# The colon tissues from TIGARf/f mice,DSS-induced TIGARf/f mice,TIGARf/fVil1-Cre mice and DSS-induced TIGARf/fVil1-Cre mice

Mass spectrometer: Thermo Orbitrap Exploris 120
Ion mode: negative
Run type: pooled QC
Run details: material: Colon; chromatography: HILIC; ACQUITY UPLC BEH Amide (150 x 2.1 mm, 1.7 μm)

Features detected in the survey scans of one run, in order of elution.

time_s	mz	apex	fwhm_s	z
391	111.0200	6.5e4	5	1
392	146.9596	3.6e4	3	-
392	73.0295	1.1e5	3	-
392	132.8679	9.0e4	29	-
393	116.9286	2.4e5	3	-
393	115.0037	1.0e5	3	-
393	109.0156	7.6e4	7	-
393	126.0309	4.4e4	4	-
394	134.8947	1.2e5	3	-
394	102.0561	4.6e4	2	-
394	116.0466	4.3e4	3	-
394	72.0091	3.3e4	3	-
394	94.9808	1.0e5	2	-
394	71.0139	8.2e4	3	-
394	121.0158	8.1e4	3	-
394	104.0129	3.8e4	2	-
395	112.9225	8.3e4	3	-
395	105.0194	4.0e4	5	-
395	75.0088	9.9e4	3	-
395	72.0091	3.8e4	1	-
396	112.9225	8.2e4	6	-
396	103.0037	4.7e4	4	-
396	146.9585	3.3e4	11	-
396	98.0248	5.6e4	10	-
396	127.0513	1.3e5	3	1
396	73.0295	1.2e5	2	-
396	123.9021	5.0e4	12	-
397	71.0139	9.7e4	2	-
397	124.0074	1.1e5	2	1
397	127.0013	6.8e4	13	-
397	118.0160	6.4e4	2	-
397	112.9993	4.4e4	10	1
397	104.0128	3.5e4	2	-
398	84.9907	1.3e5	12	-
398	125.0432	5.5e4	12	-
398	80.0016	9.9e4	2	-
398	93.0095	7.4e4	12	-
398	118.9926	4.0e4	14	-
400	71.0139	1.2e5	3	-
400	94.9806	1.0e5	4	-
401	115.0037	1.8e5	7	-
401	118.0160	6.5e4	2	-
401	135.0431	1.4e5	2	-
401	116.9286	2.4e5	14	-
401	119.0543	3.2e4	5	-
402	112.0517	2.0e5	3	-
402	115.0037	1.7e5	1	-
402	156.0278	1.5e5	6	1
402	71.0139	1.2e5	2	-
402	119.9470	7.4e4	6	-
402	101.0608	5.8e4	25	-
402	105.0193	5.4e4	6	-
402	147.9630	4.2e4	19	-
402	73.0295	1.2e5	5	-
402	98.0248	5.7e4	5	-
402	141.0100	3.2e4	6	-
402	115.0401	3.2e4	15	-
402	102.0560	1.4e5	1	1
402	112.9225	7.8e4	7	-
402	148.9702	7.4e4	23	-
403	75.0088	1.3e5	9	-
403	80.0016	1.1e5	5	-
403	112.0153	8.6e4	7	-
403	117.0209	7.2e4	5	-
403	118.0160	6.9e4	2	-
403	123.9021	5.0e4	12	-
403	101.0244	4.3e4	5	-
403	84.9907	1.3e5	5	-
403	109.0156	7.6e4	5	-
403	126.0309	4.0e4	10	-
404	96.0203	2.1e5	7	-
404	135.0425	1.5e5	5	-
404	104.0129	4.0e4	4	-
404	101.0244	3.9e4	2	-
405	93.0095	6.6e4	4	-
407	140.0466	5.9e4	5	1
407	94.9806	1.0e5	8	-
407	115.0401	3.2e4	3	-
407	134.8947	1.6e5	13	-
407	98.0248	5.3e4	2	-
408	117.0206	4.8e4	2	-
408	146.9599	4.3e4	2	-
408	73.0295	1.4e5	6	-
408	71.0139	9.2e4	4	-
408	130.9922	7.0e4	2	-
408	118.0160	6.6e4	2	-
409	116.9286	2.1e5	3	-
409	115.0037	1.2e5	5	-
409	145.0619	4.3e4	1	-
409	155.0017	3.7e4	32	-
409	146.9590	3.6e4	4	-
409	88.0404	2.4e5	2	-
409	134.8947	1.8e5	3	-
409	124.0074	1.6e5	3	-
409	136.8917	6.1e4	22	-
409	152.0023	4.5e4	2	-
410	125.0432	4.1e4	31	-
410	96.0203	2.0e5	2	-
410	94.9806	1.0e5	7	-
410	80.0016	1.0e5	3	-
410	101.0608	5.7e4	7	-
411	119.0351	4.2e4	2	-
412	135.0299	2.8e5	3	1
412	103.0037	2.7e5	4	1
412	128.0547	2.6e5	4	1
412	75.0088	2.1e5	7	1
412	146.0595	1.9e5	4	1
412	112.0153	1.2e5	5	-
412	84.0455	1.1e5	4	1
412	72.9931	9.8e4	25	-
412	125.0358	8.8e4	4	1
412	98.0248	8.0e4	5	1
412	112.9993	6.8e4	6	-
412	133.0142	6.7e4	3	-
412	78.9590	4.7e4	4	-
412	82.0299	4.3e4	4	-
412	131.0349	3.4e4	4	-
412	112.0517	2.0e5	10	-
412	118.0160	1.1e5	4	-
412	79.0176	6.3e4	4	-
412	106.0285	5.0e4	6	-
412	92.0128	4.6e4	18	-
412	95.0251	4.4e4	6	-
412	122.0347	3.5e4	12	-
413	84.9907	1.8e5	3	-
413	92.0254	9.2e4	7	1
413	115.0401	3.2e4	19	-
413	101.0720	1.5e5	4	-
413	116.0718	1.5e5	3	-
413	71.0139	1.2e5	6	-
413	112.9225	7.9e4	11	-
413	123.9021	5.3e4	17	-
413	76.9700	3.4e4	13	-
414	116.9286	1.5e5	4	-
414	105.0194	1.3e5	4	-
414	141.0215	7.5e4	2	-
414	131.0462	3.4e4	3	-
415	74.0328	9.6e4	2	-
416	136.8917	4.8e4	4	-
416	135.0425	2.4e5	9	1
416	80.0016	1.8e5	6	1
416	84.9907	1.8e5	4	-
416	134.8947	1.4e5	4	-
416	115.0037	1.3e5	4	-
416	121.0157	1.2e5	14	1
416	136.0265	1.0e5	7	-
416	118.0160	1.0e5	3	-
416	104.0129	8.2e4	8	-
416	108.0316	7.1e4	15	-
416	112.9994	6.4e4	8	-
416	106.0285	5.1e4	8	-
416	126.0310	4.4e4	15	-
416	119.0365	3.9e4	12	1
417	109.0156	1.2e5	20	-
417	94.9806	1.0e5	4	-
417	79.0176	6.9e4	7	-
417	111.0201	6.7e4	13	-
417	135.0426	2.0e5	2	-
417	83.0251	1.3e5	7	-
417	148.9701	4.3e4	8	-
417	145.0504	4.3e4	2	-
418	135.0299	1.8e5	2	1
418	105.0194	1.7e5	2	1
418	101.0608	8.0e4	6	-
419	145.0509	3.1e5	3	1
419	87.0088	2.3e5	2	1
419	71.0139	1.6e5	2	-
419	103.0037	1.5e5	2	-
419	75.0088	1.3e5	2	-
419	136.0265	8.7e4	3	1
419	72.0091	4.6e4	10	-
419	83.0502	4.1e4	3	-
419	129.0193	4.1e4	6	-
419	133.0142	3.8e4	4	-
419	122.9758	3.2e4	3	-
419	98.0248	6.0e4	6	-
420	96.0203	3.0e5	3	-
420	74.0329	1.9e5	4	-
420	71.0140	1.5e5	3	-
420	101.0244	1.4e5	7	-
420	109.0409	7.9e4	3	-
420	117.0149	7.9e4	3	-
420	85.0295	5.1e4	3	1
420	103.0037	1.2e5	4	-
420	75.0088	1.1e5	3	-
420	118.0160	9.6e4	20	-
420	118.9926	4.0e4	30	-
421	134.8947	9.6e4	2	-
421	95.0251	3.9e4	2	-
422	96.0203	2.8e5	18	-
422	112.0153	9.4e4	8	-
422	85.0295	8.0e4	2	1
422	114.0197	5.7e4	3	-
422	119.9470	5.0e4	10	-
423	92.0254	6.2e4	2	-
423	95.0251	4.8e4	5	1
423	126.0309	3.7e4	2	-
424	116.9286	2.1e5	8	-
424	115.0037	1.6e5	7	-
424	134.8947	1.5e5	3	-
424	71.0139	1.3e5	3	-
424	113.0357	1.2e5	10	1
424	114.0197	6.2e4	11	1
424	131.0462	2.4e5	10	1
425	75.0088	1.0e5	6	-
425	103.0037	8.4e4	12	-
425	98.0248	5.3e4	14	-
425	126.0309	3.7e4	4	-
425	112.0517	1.5e5	2	-
426	87.0451	1.4e5	2	1
426	131.0826	7.2e4	1	1
426	83.0251	1.6e5	24	-
426	92.0254	6.7e4	4	-
426	93.0095	5.6e4	6	-
427	134.8947	2.4e5	5	-
427	88.0404	1.5e5	3	-
427	135.0425	1.5e5	7	-
427	131.0826	1.3e5	5	1
427	80.0016	1.1e5	4	-
427	104.0129	3.8e4	6	-
428	112.0517	1.5e5	3	-
428	94.9806	1.1e5	2	-
429	99.0087	3.9e4	7	-
429	130.9922	5.1e4	13	-
430	112.0517	1.4e5	2	-
430	126.0309	4.0e4	5	-
430	76.9700	3.3e4	9	-
431	119.9470	5.8e4	9	-
431	143.9915	3.2e4	13	-
431	80.0016	9.4e4	3	-
431	147.9630	3.3e4	18	-
431	75.0088	9.2e4	4	1
431	148.9702	5.6e4	16	-
432	71.0139	9.9e4	2	-
432	94.9806	1.2e5	5	-
432	132.8679	5.8e4	2	-
433	116.9286	2.3e5	5	-
433	134.8947	2.2e5	5	-
433	112.0517	1.4e5	2	-
433	75.0088	9.4e4	3	-
434	78.9590	9.1e4	2	-
434	146.9593	4.2e4	5	-
434	141.0113	3.4e4	6	1
435	71.0139	1.1e5	4	-
435	80.0016	8.9e4	5	-
435	88.0404	1.7e5	2	-
435	115.0037	1.5e5	9	-
435	130.0510	6.3e4	2	-
435	101.0247	3.9e4	2	-
435	116.9286	2.4e5	2	-
435	93.0095	7.0e4	6	-
435	92.0254	6.8e4	3	-
436	119.9470	5.5e4	3	-
436	129.0194	4.7e4	2	-
436	94.9806	1.2e5	4	-
436	112.0154	7.0e4	2	-
437	112.9225	7.3e4	5	-
437	113.0357	4.1e4	3	-
439	112.0152	1.3e5	3	-
439	111.0088	1.2e5	4	1
439	147.0298	2.3e5	4	-
439	84.9910	2.2e5	3	-
439	121.0157	1.7e5	3	-
439	110.9853	1.7e5	7	-
439	87.0087	8.4e4	6	-
439	105.0193	5.6e4	3	-
439	138.9712	4.7e4	3	-
439	122.9758	3.3e4	4	-
440	80.0016	3.1e5	4	1
440	75.0088	1.6e5	5	-
440	71.0138	1.4e5	4	-
440	145.0270	1.4e5	6	-
440	94.9806	1.4e5	4	-
440	136.0265	1.3e5	8	-
440	118.0160	1.3e5	5	1
440	133.0141	1.2e5	4	-
440	144.0317	1.2e5	9	-
440	117.0207	1.1e5	9	-
440	104.0129	1.0e5	5	-
440	119.0236	9.7e4	7	-
440	112.9993	8.7e4	8	-
440	82.0285	7.9e4	5	-
440	106.0285	7.9e4	5	-
440	88.9880	6.9e4	3	-
440	100.9337	6.0e4	3	-
440	119.0366	5.9e4	5	-
440	123.0186	5.7e4	7	-
440	84.0455	5.6e4	3	-
440	126.0309	5.5e4	13	-
440	145.0147	5.2e4	5	-
440	107.0237	5.1e4	5	-
440	90.0098	5.1e4	12	-
440	133.0395	5.0e4	4	-
440	100.0404	4.6e4	3	-
440	122.0235	3.3e4	5	-
440	107.0125	3.2e4	5	-
440	101.0244	2.5e5	4	1
440	84.9907	2.3e5	3	-
440	73.0295	2.2e5	9	-
440	112.0153	1.5e5	3	-
440	103.0037	1.5e5	5	-
440	109.0156	1.3e5	3	-
440	79.0176	1.1e5	3	-
440	92.0254	9.8e4	6	-
440	108.0316	8.9e4	8	-
440	92.0128	7.0e4	6	-
440	147.0188	7.0e4	5	-
440	143.1078	6.5e4	56	-
440	134.0107	5.2e4	7	-
440	149.0341	4.9e4	5	-
440	99.0086	4.7e4	11	-
440	157.0396	4.6e4	5	-
441	112.0517	1.5e5	6	-
441	111.0200	6.4e4	11	-
441	123.9020	5.2e4	7	-
441	145.0397	4.4e4	7	-
441	115.0401	3.8e4	20	-
441	121.0393	3.8e4	6	-
441	101.0608	6.2e4	10	-
442	73.0295	1.8e5	2	-
442	136.8917	1.8e5	5	-
442	135.8947	6.6e4	5	-
442	76.9700	3.8e4	16	-
442	155.0018	4.5e4	31	-
443	83.0252	1.4e5	4	-
443	123.9021	4.2e4	6	-
443	135.0425	1.7e5	7	-
444	116.9286	2.5e5	6	-
444	74.0248	1.1e5	5	1
444	110.9853	1.0e5	5	-
444	92.0254	7.2e4	7	-
444	145.0268	6.7e4	6	-
444	127.0013	4.5e4	5	-
445	148.9702	5.3e4	4	-
446	119.9470	5.3e4	4	-
446	112.0517	1.3e5	4	-
446	74.0248	8.5e4	3	-
446	118.0160	6.1e4	3	-
446	127.0013	4.6e4	6	-
446	130.9923	4.5e4	10	-
447	129.0194	4.4e4	2	-
447	88.0404	2.7e5	5	-
447	115.0037	1.8e5	5	-
447	132.8679	4.3e4	5	-
448	146.9598	3.3e4	6	-
448	71.0139	1.3e5	7	-
448	112.0154	7.2e4	3	1
449	101.0244	2.6e5	2	-
449	116.9286	2.4e5	2	-
449	79.0176	4.1e4	7	-
449	104.0129	3.9e4	7	-
449	126.0309	4.0e4	4	-
449	71.0139	1.5e5	3	-
449	80.0016	1.1e5	3	-
449	109.0156	7.7e4	2	-
449	154.0121	5.6e4	6	-
450	112.0517	1.3e5	4	-
450	103.0037	6.9e4	5	-
450	73.0295	1.4e5	2	-
450	114.0197	1.3e5	7	1
450	118.0159	6.8e4	5	-
450	85.0295	5.9e4	6	-
450	129.0194	5.4e4	5	-
451	92.0254	6.7e4	2	-
451	112.0517	1.3e5	7	-
451	155.0017	5.0e4	8	1
451	79.0176	3.8e4	10	-
452	118.9926	3.9e4	9	-
452	133.0270	3.3e4	14	-
452	134.0472	1.6e5	7	-
452	76.9700	4.0e4	6	-
452	109.0156	7.7e4	4	-
453	132.0354	4.1e4	9	-
453	80.0016	1.1e5	1	-
453	75.0088	8.4e4	2	-
453	112.0153	8.0e4	2	-
453	92.0254	7.0e4	2	-
453	118.0159	6.7e4	3	1
453	101.0608	6.4e4	21	-
454	116.9286	2.5e5	11	-
454	112.9993	4.6e4	2	-
454	104.0128	3.6e4	2	-
454	133.0142	1.8e5	3	-
454	114.0197	8.9e4	3	-
454	75.0088	8.1e4	3	-
454	117.0206	6.8e4	10	1
454	126.0309	4.0e4	12	-
455	71.0139	1.4e5	3	-
455	109.0156	7.4e4	9	-
455	92.0254	6.6e4	6	-
456	103.0037	5.6e4	2	-
456	119.9470	4.2e4	4	-
456	72.9931	4.4e4	14	-
456	129.0194	3.3e4	9	-
457	73.0295	1.4e5	7	-
457	74.0247	6.7e4	2	-
457	117.0206	6.5e4	5	-
457	123.9021	3.9e4	17	-
458	136.8917	9.1e4	3	-
458	112.0153	8.1e4	7	-
